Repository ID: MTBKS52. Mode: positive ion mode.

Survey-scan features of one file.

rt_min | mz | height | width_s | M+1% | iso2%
17.28 | 809.843 | 3.8e1 | 3 | - | -
17.28 | 103.955 | 2.5e1 | 4 | - | -
17.28 | 469.922 | 5.8e1 | 4 | - | -
17.28 | 475.403 | 1.9e1 | 4 | - | -
17.29 | 597.615 | 8.5e1 | 4 | - | -
17.29 | 617.588 | 8.2e1 | 4 | - | -
17.29 | 146.982 | 4.7e1 | 6 | - | -
17.29 | 671.614 | 4.3e1 | 4 | - | -
17.29 | 440.417 | 2.9e1 | 5 | - | -
17.31 | 631.587 | 7.2e1 | 4 | - | -
17.31 | 490.455 | 4.6e1 | 5 | - | -
17.33 | 492.448 | 5.7e1 | 7 | - | -
17.33 | 802.784 | 4.4e1 | 9 | - | -
17.33 | 482.453 | 7.2e1 | 7 | - | -
17.34 | 589.554 | 8.6e1 | 4 | - | -
17.34 | 670.639 | 7.7e1 | 5 | - | -
17.35 | 684.641 | 7.7e1 | 4 | - | -
17.35 | 700.676 | 7.4e1 | 7 | - | -
17.35 | 601.536 | 6.9e1 | 5 | - | -
17.36 | 547.498 | 6.5e1 | 5 | - | -
17.36 | 146.986 | 5.0e1 | 5 | - | -
17.36 | 675.706 | 4.7e1 | 4 | - | -
17.38 | 103.961 | 2.2e1 | 7 | - | -
17.39 | 704.706 | 8.1e1 | 7 | - | -
17.39 | 700.665 | 6.7e1 | 3 | - | -
17.39 | 527.559 | 5.0e1 | 5 | - | -
17.39 | 537.906 | 5.4e1 | 3 | - | -
17.39 | 681.697 | 4.1e1 | 6 | - | -
17.39 | 470.459 | 4.1e1 | 3 | - | -
17.40 | 659.616 | 7.6e1 | 9 | - | -
17.41 | 642.608 | 7.9e1 | 4 | - | -
17.41 | 443.330 | 7.7e1 | 3 | - | -
17.41 | 533.481 | 4.9e1 | 5 | - | -
17.41 | 557.454 | 3.1e1 | 3 | - | -
17.41 | 575.374 | 2.1e1 | 6 | - | -
17.42 | 523.490 | 7.4e1 | 7 | - | -
17.43 | 509.478 | 4.1e1 | 5 | - | -
17.43 | 699.629 | 3.0e1 | 4 | - | -
17.44 | 584.601 | 8.6e1 | 7 | - | -
17.44 | 702.651 | 5.7e1 | 10 | - | -
17.44 | 484.485 | 5.4e1 | 4 | - | -
17.44 | 702.678 | 7.7e1 | 5 | - | -
17.45 | 496.480 | 8.4e1 | 7 | - | -
17.45 | 514.517 | 6.1e1 | 5 | - | -
17.45 | 732.743 | 4.1e1 | 7 | - | -
17.45 | 681.682 | 3.3e1 | 5 | - | -
17.46 | 670.632 | 8.3e1 | 6 | - | -
17.46 | 684.629 | 7.4e1 | 7 | - | -
17.46 | 492.446 | 5.1e1 | 5 | - | -
17.48 | 497.486 | 4.9e1 | 6 | - | -
17.49 | 589.550 | 8.8e1 | 3 | - | -
17.49 | 708.778 | 3.7e1 | 5 | - | -
17.50 | 146.983 | 4.9e1 | 9 | - | -
17.50 | 490.441 | 4.0e1 | 4 | - | -
17.50 | 701.679 | 3.7e1 | 3 | - | -
17.51 | 406.317 | 4.4e1 | 6 | - | -
17.52 | 304.983 | 1.9e1 | 3 | - | -
17.53 | 569.559 | 7.7e1 | 7 | - | -
17.53 | 684.650 | 7.0e1 | 4 | - | -
17.53 | 605.901 | 6.2e1 | 4 | - | -
17.53 | 694.781 | 2.5e1 | 3 | - | -
17.54 | 506.455 | 7.0e1 | 7 | - | -
17.55 | 586.508 | 7.3e1 | 4 | - | -
17.55 | 577.522 | 6.9e1 | 4 | - | -
17.55 | 129.991 | 5.3e1 | 12 | - | -
17.55 | 673.635 | 5.5e1 | 4 | - | -
17.55 | 716.678 | 4.7e1 | 4 | - | -
17.55 | 643.605 | 3.8e1 | 5 | - | -
17.56 | 518.465 | 6.5e1 | 10 | - | -
17.56 | 945.825 | 4.2e1 | 7 | - | -
17.57 | 663.661 | 7.1e1 | 4 | - | -
17.57 | 533.448 | 4.8e1 | 4 | - | -
17.58 | 613.513 | 3.4e1 | 3 | - | -
17.59 | 611.615 | 7.0e1 | 4 | - | -
17.60 | 678.668 | 7.3e1 | 3 | - | -
17.63 | 701.622 | 3.6e1 | 3 | - | -
17.65 | 649.633 | 7.7e1 | 2 | - | -
17.65 | 945.842 | 6.8e1 | 4 | - | -
17.65 | 692.796 | 5.8e1 | 5 | - | -
17.67 | 561.519 | 6.7e1 | 6 | - | -
17.68 | 546.499 | 6.9e1 | 6 | - | -
17.69 | 1586.650 | 6.5e1 | 9 | - | -
17.69 | 537.516 | 6.0e1 | 3 | - | -
17.69 | 1074.713 | 5.1e1 | 5 | - | -
17.69 | 1247.808 | 4.7e1 | 3 | - | -
17.71 | 731.704 | 3.0e1 | 5 | - | -
17.72 | 534.498 | 8.7e1 | 5 | - | -
17.72 | 605.910 | 8.4e1 | 2 | - | -
17.72 | 877.857 | 8.2e1 | 3 | - | -
17.72 | 537.491 | 3.5e1 | 5 | - | -
17.74 | 591.556 | 7.7e1 | 8 | - | -
17.74 | 508.475 | 6.9e1 | 3 | - | -
17.74 | 653.663 | 4.7e1 | 4 | - | -
17.74 | 545.469 | 4.6e1 | 5 | - | -
17.75 | 537.908 | 6.6e1 | 4 | - | -
17.75 | 1006.746 | 4.8e1 | 4 | - | -
17.75 | 421.332 | 4.5e1 | 4 | - | -
17.76 | 666.798 | 5.6e1 | 4 | - | -
17.78 | 684.632 | 5.6e1 | 4 | - | -
17.79 | 495.460 | 3.2e1 | 3 | - | -
17.83 | 449.793 | 6.9e1 | 4 | - | -
17.83 | 103.512 | 4.5e1 | 4 | - | -
17.85 | 521.736 | 3.2e1 | 3 | - | -
17.86 | 102.031 | 2.6e1 | 3 | - | -
17.87 | 109.024 | 4.6e1 | 4 | - | -
17.87 | 166.969 | 1.8e1 | 4 | - | -
17.88 | 148.469 | 3.7e1 | 6 | - | -
17.90 | 114.966 | 3.5e1 | 5 | - | -
17.91 | 111.982 | 5.9e1 | 3 | - | -
17.95 | 261.905 | 6.3e1 | 5 | - | -
17.95 | 579.732 | 4.3e1 | 6 | - | -
17.95 | 133.973 | 2.9e1 | 6 | - | -
17.96 | 236.954 | 8.5e1 | 3 | - | -
17.96 | 223.918 | 7.0e1 | 4 | - | -
17.96 | 350.858 | 4.9e1 | 5 | - | -
17.96 | 418.781 | 2.4e1 | 6 | - | -
17.96 | 504.792 | 2.1e1 | 5 | - | -
17.97 | 131.977 | 2.3e1 | 5 | - | -
17.97 | 405.311 | 1.8e1 | 4 | - | -
17.98 | 146.976 | 3.8e1 | 3 | - | -
17.98 | 187.959 | 2.9e1 | 5 | - | -
17.99 | 109.023 | 3.1e1 | 4 | - | -
17.99 | 199.987 | 3.0e1 | 3 | - | -
17.99 | 670.645 | 1.8e1 | 5 | - | -
17.99 | 310.853 | 6.1e1 | 4 | - | -
17.99 | 186.465 | 4.1e1 | 6 | - | -
17.99 | 180.988 | 2.8e1 | 5 | - | -
17.99 | 555.715 | 2.1e1 | 6 | - | -
18.00 | 186.477 | 3.0e1 | 4 | - | -
18.00 | 414.778 | 2.8e1 | 4 | - | -
18.03 | 165.452 | 8.2e1 | 18 | - | -
18.03 | 142.970 | 7.8e1 | 6 | - | -
18.03 | 159.972 | 6.5e1 | 6 | - | -
18.03 | 345.835 | 4.1e1 | 8 | - | -
18.04 | 638.689 | 1.9e1 | 3 | - | -
18.04 | 100.509 | 1.9e1 | 3 | - | -
18.04 | 126.967 | 1.9e1 | 4 | - | -
18.05 | 126.975 | 2.2e1 | 7 | - | -
18.06 | 169.985 | 2.3e1 | 5 | - | -
18.06 | 174.952 | 1.8e1 | 4 | - | -
18.06 | 515.768 | 1.2e1 | 4 | - | -
18.06 | 493.762 | 1.1e1 | 6 | - | -
18.07 | 100.513 | 2.4e1 | 4 | - | -
18.07 | 109.025 | 1.8e1 | 6 | - | -
18.09 | 125.472 | 1.4e1 | 6 | - | -
18.12 | 335.903 | 1.4e1 | 4 | - | -
18.12 | 152.993 | 9.6e0 | 3 | - | -
18.13 | 503.747 | 1.8e1 | 4 | - | -
18.14 | 287.889 | 5.0e1 | 5 | - | -
18.14 | 235.929 | 1.3e1 | 5 | - | -
18.14 | 249.411 | 1.0e1 | 4 | - | -
18.15 | 533.738 | 1.4e1 | 5 | - | -
18.17 | 246.868 | 2.6e1 | 4 | - | -
18.18 | 111.024 | 8.0e1 | 8 | - | -
18.18 | 156.970 | 3.3e1 | 7 | - | -
18.18 | 529.760 | 8.3e0 | 5 | - | -
18.19 | 153.949 | 1.8e1 | 7 | - | -
18.19 | 300.909 | 1.6e1 | 5 | - | -
18.19 | 111.521 | 8.1e0 | 6 | - | -
18.20 | 140.955 | 1.7e1 | 4 | - | -
18.21 | 338.854 | 6.1e1 | 4 | - | -
18.21 | 145.941 | 3.2e1 | 5 | - | -
18.21 | 148.477 | 8.8e0 | 5 | - | -
18.23 | 176.972 | 1.1e1 | 2 | - | -
18.24 | 142.966 | 7.9e1 | 11 | - | -
18.24 | 157.998 | 1.6e1 | 6 | - | -
18.24 | 238.951 | 9.1e0 | 4 | - | -
18.26 | 533.770 | 7.5e0 | 3 | - | -
18.26 | 210.920 | 3.3e1 | 6 | - | -
18.26 | 293.834 | 1.7e1 | 4 | - | -
18.27 | 186.962 | 8.5e1 | 8 | - | -
18.28 | 264.879 | 6.1e0 | 4 | - | -
18.29 | 114.980 | 1.9e1 | 4 | - | -
18.32 | 114.970 | 2.0e1 | 4 | - | -
18.32 | 137.972 | 6.1e0 | 7 | - | -
18.35 | 142.961 | 6.3e1 | 8 | - | -
18.35 | 139.983 | 2.9e1 | 6 | - | -
18.35 | 118.946 | 1.5e1 | 5 | - | -
18.37 | 141.003 | 1.6e1 | 3 | - | -
18.37 | 139.958 | 3.3e1 | 5 | - | -
18.37 | 117.941 | 1.7e1 | 4 | - | -
18.38 | 146.930 | 1.0e1 | 7 | - | -
18.39 | 265.854 | 4.5e0 | 4 | - | -
18.40 | 412.779 | 9.1e0 | 4 | - | -
18.41 | 114.966 | 1.5e1 | 6 | - | -
18.42 | 186.960 | 8.2e1 | 4 | - | -
18.43 | 112.027 | 9.5e0 | 3 | - | -
18.43 | 100.512 | 8.1e0 | 5 | - | -
18.44 | 157.049 | 9.1e0 | 4 | - | -
18.44 | 108.965 | 5.1e0 | 4 | - | -
18.45 | 110.015 | 1.7e1 | 9 | - | -
18.45 | 111.039 | 1.2e1 | 7 | - | -
18.45 | 532.689 | 3.0e0 | 4 | - | -
18.46 | 311.872 | 1.2e1 | 4 | - | -
18.46 | 151.956 | 1.1e1 | 3 | - | -
18.47 | 143.960 | 4.4e1 | 9 | - | -
18.47 | 144.976 | 1.1e1 | 4 | - | -
18.47 | 131.933 | 8.4e0 | 3 | - | -
18.49 | 100.508 | 8.1e0 | 4 | - | -
18.50 | 135.949 | 1.8e1 | 4 | - | -
18.51 | 159.969 | 3.6e1 | 6 | - | -
18.52 | 111.030 | 3.4e1 | 8 | - | -
18.52 | 102.009 | 6.1e0 | 8 | - | -
18.53 | 172.002 | 1.1e1 | 5 | - | -
18.54 | 107.955 | 1.5e1 | 10 | - | -
18.54 | 158.001 | 1.6e1 | 5 | - | -
18.55 | 186.963 | 8.4e1 | 5 | - | -
18.55 | 142.959 | 4.0e1 | 5 | - | -
18.55 | 156.964 | 1.4e1 | 4 | - | -
18.55 | 117.949 | 1.1e1 | 4 | - | -
18.56 | 182.984 | 8.1e1 | 6 | - | -
18.57 | 145.942 | 3.6e1 | 4 | - | -
18.58 | 241.887 | 1.7e1 | 5 | - | -
18.58 | 276.904 | 1.0e1 | 3 | - | -
18.58 | 111.988 | 5.4e0 | 5 | - | -
18.59 | 139.970 | 5.0e1 | 13 | - | -
18.59 | 107.970 | 9.4e0 | 3 | - | -
18.64 | 234.960 | 2.7e1 | 6 | - | -
18.64 | 156.969 | 2.1e1 | 3 | - | -
18.65 | 143.964 | 6.5e1 | 15 | - | -
18.67 | 100.933 | 1.0e1 | 4 | - | -
18.68 | 117.940 | 3.4e1 | 3 | - | -
18.68 | 287.895 | 9.1e0 | 4 | - | -
18.69 | 142.967 | 4.4e1 | 4 | - | -
18.69 | 147.948 | 6.1e0 | 4 | - | -
18.70 | 151.950 | 7.1e0 | 7 | - | -
18.74 | 193.919 | 3.9e1 | 4 | - | -
18.74 | 145.952 | 3.0e1 | 7 | - | -
18.74 | 107.948 | 1.4e1 | 5 | - | -
18.75 | 160.996 | 4.1e0 | 5 | - | -
18.76 | 193.053 | 5.1e0 | 5 | - | -
18.76 | 290.869 | 3.0e0 | 4 | - | -
18.77 | 118.947 | 6.3e1 | 9 | - | -
18.77 | 111.030 | 2.4e1 | 3 | - | -
18.77 | 102.012 | 5.6e0 | 3 | - | -
18.78 | 171.994 | 7.7e0 | 4 | - | -
18.79 | 234.940 | 1.9e1 | 6 | - | -
18.79 | 114.974 | 1.4e1 | 7 | - | -
18.79 | 151.964 | 6.3e0 | 5 | - | -
18.79 | 100.922 | 4.1e0 | 4 | - | -
18.80 | 107.953 | 1.9e1 | 5 | - | -
18.80 | 140.959 | 1.3e1 | 5 | - | -
18.80 | 339.854 | 7.1e0 | 5 | - | -
18.80 | 133.957 | 3.0e0 | 5 | - | -
18.81 | 146.936 | 3.2e1 | 6 | - | -
18.81 | 185.983 | 7.1e0 | 4 | - | -
18.81 | 301.942 | 3.0e0 | 4 | - | -
18.81 | 471.792 | 3.0e0 | 4 | - | -
18.81 | 177.980 | 2.0e0 | 4 | - | -
18.81 | 270.873 | 3.0e0 | 6 | - | -
18.82 | 100.933 | 1.1e1 | 6 | - | -
18.82 | 414.803 | 4.1e0 | 4 | - | -
18.82 | 376.830 | 2.0e0 | 5 | - | -
18.83 | 129.040 | 1.2e1 | 6 | - | -
18.85 | 111.976 | 3.0e0 | 5 | - | -
18.86 | 444.771 | 2.0e0 | 4 | - | -
18.87 | 119.067 | 8.3e0 | 5 | - | -
18.87 | 153.942 | 6.1e0 | 5 | - | -
18.87 | 102.016 | 6.1e0 | 3 | - | -
18.87 | 107.008 | 3.0e0 | 6 | - | -
18.88 | 119.935 | 3.0e0 | 5 | - | -
18.89 | 126.949 | 5.1e0 | 5 | - | -
18.91 | 258.889 | 1.8e1 | 5 | - | -
18.92 | 165.061 | 9.6e0 | 5 | - | -
18.92 | 252.874 | 2.0e0 | 4 | - | -
18.93 | 130.015 | 4.1e0 | 2 | - | -
18.94 | 130.969 | 6.7e1 | 15 | - | -
18.94 | 139.025 | 1.7e1 | 4 | - | -
18.94 | 251.950 | 2.0e0 | 4 | - | -
18.95 | 569.677 | 2.0e0 | 3 | - | -
18.96 | 236.946 | 1.1e1 | 5 | - | -
18.97 | 118.945 | 6.0e1 | 6 | - | -
18.98 | 479.714 | 3.0e0 | 4 | - | -
18.99 | 100.932 | 9.4e0 | 5 | - | -
19.00 | 111.034 | 2.3e1 | 7 | - | -
19.00 | 153.940 | 5.5e0 | 5 | - | -
19.00 | 285.078 | 4.1e0 | 5 | - | -
19.00 | 107.082 | 3.0e0 | 4 | - | -
19.01 | 163.947 | 2.8e1 | 3 | - | -
19.01 | 454.750 | 2.0e0 | 3 | - | -
19.02 | 119.055 | 7.1e0 | 5 | - | -
19.02 | 132.975 | 2.0e0 | 5 | - | -
19.03 | 297.086 | 8.1e0 | 5 | - | -
19.03 | 153.980 | 5.1e0 | 5 | - | -
19.03 | 159.969 | 2.0e1 | 7 | - | -
19.04 | 102.094 | 4.1e0 | 5 | - | -
19.04 | 111.978 | 4.1e0 | 5 | - | -
19.05 | 119.943 | 3.0e0 | 4 | - | -
19.07 | 198.924 | 4.1e0 | 5 | - | -
19.08 | 165.443 | 2.0e0 | 5 | - | -
19.09 | 114.985 | 9.1e0 | 3 | - | -
19.09 | 143.963 | 4.7e1 | 8 | - | -
19.09 | 129.045 | 1.1e1 | 5 | - | -
19.09 | 114.963 | 7.1e0 | 2 | - | -
19.09 | 410.797 | 5.1e0 | 3 | - | -
19.09 | 128.030 | 4.1e0 | 3 | - | -
19.10 | 107.953 | 2.6e1 | 15 | - | -
19.10 | 101.044 | 1.1e1 | 4 | - | -
19.10 | 154.962 | 8.6e0 | 2 | - | -
19.10 | 102.015 | 6.1e0 | 2 | - | -
19.11 | 111.030 | 2.6e1 | 4 | - | -
19.11 | 103.957 | 3.0e0 | 5 | - | -
19.12 | 135.949 | 6.2e1 | 21 | - | -
19.12 | 107.949 | 2.1e1 | 5 | - | -
19.13 | 128.952 | 2.3e1 | 3 | - | -
19.13 | 142.979 | 2.3e1 | 4 | - | -
19.14 | 186.964 | 5.5e1 | 6 | - | -
19.14 | 105.956 | 4.1e0 | 3 | - | -
19.14 | 139.026 | 1.9e1 | 5 | - | -
19.15 | 439.796 | 3.0e0 | 4 | - | -
19.17 | 130.968 | 5.5e1 | 4 | - | -
19.17 | 160.976 | 4.4e0 | 3 | - | -
19.17 | 124.977 | 2.0e0 | 5 | - | -
19.18 | 118.946 | 6.4e1 | 16 | - | -
19.18 | 183.984 | 3.0e0 | 2 | - | -
19.19 | 159.969 | 1.8e1 | 3 | - | -
19.21 | 414.748 | 1.4e1 | 2 | - | -
19.21 | 490.752 | 3.0e0 | 6 | - | -
19.22 | 149.944 | 1.8e1 | 5 | - | -
19.22 | 263.863 | 1.0e1 | 3 | - | -
19.22 | 165.060 | 6.5e0 | 4 | - | -
19.22 | 195.935 | 5.1e0 | 4 | - | -
19.23 | 142.969 | 3.4e1 | 7 | - | -
19.24 | 142.962 | 2.5e1 | 9 | - | -
19.25 | 100.929 | 4.6e0 | 4 | - | -
19.25 | 156.978 | 1.2e1 | 6 | - | -
19.25 | 112.975 | 5.1e0 | 4 | - | -
19.25 | 161.959 | 4.1e0 | 2 | - | -
19.27 | 106.991 | 5.1e0 | 5 | - | -
19.28 | 408.762 | 4.1e0 | 4 | - | -
19.29 | 105.971 | 6.1e0 | 4 | - | -
19.30 | 475.800 | 2.0e0 | 3 | - | -
19.30 | 135.945 | 4.3e1 | 7 | - | -
19.30 | 466.755 | 3.0e0 | 3 | - | -
19.31 | 107.952 | 2.0e1 | 5 | - | -
19.32 | 147.056 | 7.1e0 | 4 | - | -
19.33 | 453.796 | 4.1e0 | 5 | - | -
19.33 | 164.948 | 3.0e0 | 3 | - | -
19.34 | 186.962 | 5.2e1 | 6 | - | -
19.34 | 140.963 | 6.1e0 | 5 | - | -
19.34 | 110.969 | 3.0e0 | 6 | - | -
19.34 | 211.944 | 3.0e0 | 3 | - | -
19.36 | 341.824 | 3.0e0 | 3 | - | -
19.37 | 154.971 | 1.5e1 | 7 | - | -
19.38 | 100.938 | 6.1e0 | 5 | - | -
19.39 | 143.964 | 5.0e1 | 7 | - | -
19.39 | 145.941 | 4.3e1 | 5 | - | -
19.39 | 144.958 | 5.1e0 | 6 | - | -
19.40 | 130.967 | 4.8e1 | 4 | - | -
19.40 | 143.959 | 4.6e1 | 9 | - | -
19.40 | 116.949 | 6.1e0 | 2 | - | -
19.40 | 125.995 | 6.1e0 | 6 | - | -
19.41 | 114.972 | 7.1e0 | 3 | - | -
19.42 | 236.938 | 1.0e1 | 4 | - | -
19.43 | 163.931 | 1.1e1 | 3 | - | -
19.44 | 363.808 | 3.0e0 | 5 | - | -
19.45 | 135.953 | 5.1e1 | 5 | - | -
